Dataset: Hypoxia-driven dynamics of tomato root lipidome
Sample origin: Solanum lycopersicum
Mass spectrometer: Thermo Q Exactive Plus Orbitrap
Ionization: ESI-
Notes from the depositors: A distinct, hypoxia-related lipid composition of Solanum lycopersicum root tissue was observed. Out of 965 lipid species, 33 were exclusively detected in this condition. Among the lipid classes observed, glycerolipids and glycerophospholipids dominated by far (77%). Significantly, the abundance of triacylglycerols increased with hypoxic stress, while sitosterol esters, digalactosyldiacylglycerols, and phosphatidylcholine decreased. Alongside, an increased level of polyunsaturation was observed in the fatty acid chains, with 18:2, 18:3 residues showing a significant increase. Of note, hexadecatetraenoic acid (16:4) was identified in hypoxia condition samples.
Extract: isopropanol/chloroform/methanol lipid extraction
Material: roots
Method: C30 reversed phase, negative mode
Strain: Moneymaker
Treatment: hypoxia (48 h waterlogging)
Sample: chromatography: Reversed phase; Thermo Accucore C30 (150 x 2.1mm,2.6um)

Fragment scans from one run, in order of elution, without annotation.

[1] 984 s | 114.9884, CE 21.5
{{68.994, 437} {97.930, 94} {99.924, 999} {114.989, 57}}

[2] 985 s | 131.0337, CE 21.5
{{68.999, 999} {85.065, 49} {87.044, 152} {99.924, 182} {113.925, 362} {131.034, 86}}

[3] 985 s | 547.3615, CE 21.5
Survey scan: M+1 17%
{{68.994, 123} {109.053, 52} {112.984, 999} {487.996, 64}}

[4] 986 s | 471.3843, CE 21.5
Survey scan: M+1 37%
{{69.949, 11} {471.384, 999}}

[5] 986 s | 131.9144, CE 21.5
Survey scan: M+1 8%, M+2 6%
{{99.924, 101} {100.932, 53} {115.919, 999}}

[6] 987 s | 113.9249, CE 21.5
{{68.994, 999} {69.998, 730} {97.930, 81} {113.925, 859}}

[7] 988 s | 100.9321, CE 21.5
{{53.049, 8} {100.932, 999}}

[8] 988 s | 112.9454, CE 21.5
{{68.994, 999}}

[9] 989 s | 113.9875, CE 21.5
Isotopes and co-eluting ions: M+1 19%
{{68.994, 999} {69.998, 939} {97.930, 111} {113.987, 185}}

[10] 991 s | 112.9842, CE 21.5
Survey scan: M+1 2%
{{68.994, 999} {112.984, 101}}

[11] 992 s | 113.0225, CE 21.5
{{68.994, 999}}

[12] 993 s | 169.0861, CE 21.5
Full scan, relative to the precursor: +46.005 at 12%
{{56.047, 74} {71.049, 92} {87.107, 68} {108.006, 74} {125.096, 999} {169.086, 355}}

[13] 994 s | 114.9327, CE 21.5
{{68.994, 384} {97.930, 103} {99.924, 579} {101.090, 29} {114.933, 999}}

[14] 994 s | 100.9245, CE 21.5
{{99.924, 370} {100.925, 393} {100.932, 999} {100.944, 162}}

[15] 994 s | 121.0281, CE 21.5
{{81.075, 33} {110.847, 33} {121.028, 999}}

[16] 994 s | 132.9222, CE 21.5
{{100.932, 50} {115.919, 999} {132.922, 199}}

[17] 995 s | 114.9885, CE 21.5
{{68.994, 393} {97.930, 75} {99.924, 999} {114.989, 43}}

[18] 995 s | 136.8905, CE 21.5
{{53.917, 46} {93.033, 172} {93.044, 146} {136.891, 999}}

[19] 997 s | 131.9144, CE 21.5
{{99.924, 140} {100.932, 43} {115.919, 999}}

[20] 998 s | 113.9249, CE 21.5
{{68.994, 970} {69.998, 927} {97.930, 78} {113.925, 999}}

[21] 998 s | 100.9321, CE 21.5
{{99.924, 331} {100.925, 363} {100.932, 999} {100.944, 151}}

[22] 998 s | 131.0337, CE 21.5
{{63.062, 82} {85.064, 136} {87.044, 433} {99.924, 625} {113.925, 999} {131.034, 238}}

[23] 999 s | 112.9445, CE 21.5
{{68.994, 999}}

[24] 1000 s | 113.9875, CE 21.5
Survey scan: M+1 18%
{{68.994, 999} {69.998, 807} {97.930, 91} {113.988, 140}}

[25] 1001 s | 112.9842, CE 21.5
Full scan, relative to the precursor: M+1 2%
{{68.994, 999} {112.984, 106}}

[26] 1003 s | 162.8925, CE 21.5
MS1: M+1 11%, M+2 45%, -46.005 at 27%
{{71.076, 100} {71.080, 34} {116.023, 24} {118.923, 66} {118.991, 71} {119.048, 27} {133.820, 25} {162.892, 999}}

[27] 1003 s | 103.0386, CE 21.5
{{57.033, 999} {59.049, 213} {69.930, 951} {100.924, 222} {103.039, 182}}

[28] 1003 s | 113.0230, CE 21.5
{{68.994, 999}}

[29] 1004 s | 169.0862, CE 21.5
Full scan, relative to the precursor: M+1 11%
{{59.950, 77} {70.989, 482} {85.885, 74} {125.096, 999} {169.086, 441}}

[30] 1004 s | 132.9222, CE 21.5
{{100.932, 50} {115.919, 999} {116.919, 50} {132.922, 210}}

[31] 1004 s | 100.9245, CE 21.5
{{95.026, 20} {100.925, 999}}

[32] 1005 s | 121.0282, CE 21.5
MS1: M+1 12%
{{62.918, 34} {71.132, 74} {71.136, 129} {98.791, 44} {115.450, 43} {121.028, 999}}

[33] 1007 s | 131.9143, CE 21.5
{{69.947, 73} {69.951, 139} {99.924, 130} {100.932, 44} {115.919, 999}}

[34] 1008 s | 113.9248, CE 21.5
{{68.994, 999} {69.998, 884} {97.930, 58} {113.925, 618}}

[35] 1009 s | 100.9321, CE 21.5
{{70.740, 49} {79.155, 11} {100.932, 999}}

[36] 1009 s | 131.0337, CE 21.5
{{56.989, 134} {85.064, 227} {87.044, 640} {99.924, 714} {113.925, 999} {131.033, 359}}

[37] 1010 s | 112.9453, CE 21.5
{{68.994, 999}}

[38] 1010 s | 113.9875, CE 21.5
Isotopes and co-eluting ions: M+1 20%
{{68.994, 999} {69.998, 879} {97.930, 62} {113.988, 155}}

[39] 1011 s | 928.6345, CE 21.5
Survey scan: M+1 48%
{{68.994, 138} {112.984, 999}}

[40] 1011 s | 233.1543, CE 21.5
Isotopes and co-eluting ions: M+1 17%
{{83.049, 23} {114.843, 16} {188.941, 20} {201.942, 22} {233.154, 999}}

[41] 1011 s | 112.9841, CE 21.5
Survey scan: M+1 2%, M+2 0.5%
{{68.994, 999} {112.984, 92}}

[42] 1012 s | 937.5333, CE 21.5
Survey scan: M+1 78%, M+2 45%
{{321.322, 26} {370.009, 25} {541.210, 157} {891.527, 94} {937.533, 999}}

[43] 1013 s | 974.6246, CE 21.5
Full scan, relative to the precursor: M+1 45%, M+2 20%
{{100.932, 158} {115.919, 366} {158.974, 999}}

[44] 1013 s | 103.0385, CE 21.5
{{57.033, 999} {59.049, 264} {95.066, 118} {100.925, 287} {103.039, 293}}

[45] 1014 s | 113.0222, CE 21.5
{{68.994, 999}}

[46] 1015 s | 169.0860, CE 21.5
{{64.005, 74} {71.049, 89} {125.096, 999} {169.086, 453}}

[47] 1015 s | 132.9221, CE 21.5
{{100.932, 53} {115.919, 999} {116.919, 44} {132.922, 214}}

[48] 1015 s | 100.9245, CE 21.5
{{99.924, 376} {100.902, 10} {100.924, 366} {100.932, 999} {100.944, 145} {100.966, 14}}

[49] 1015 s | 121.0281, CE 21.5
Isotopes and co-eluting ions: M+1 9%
{{70.991, 120} {76.464, 30} {121.028, 999}}

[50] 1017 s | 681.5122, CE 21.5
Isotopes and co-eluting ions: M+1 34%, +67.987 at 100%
{{68.973, 735} {128.874, 789} {155.109, 748} {172.955, 873} {299.184, 825} {312.240, 810} {468.207, 816} {472.293, 999} {476.753, 853} {535.422, 907}}

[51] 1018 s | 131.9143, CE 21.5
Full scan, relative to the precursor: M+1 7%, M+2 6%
{{99.924, 135} {100.932, 50} {115.919, 999}}
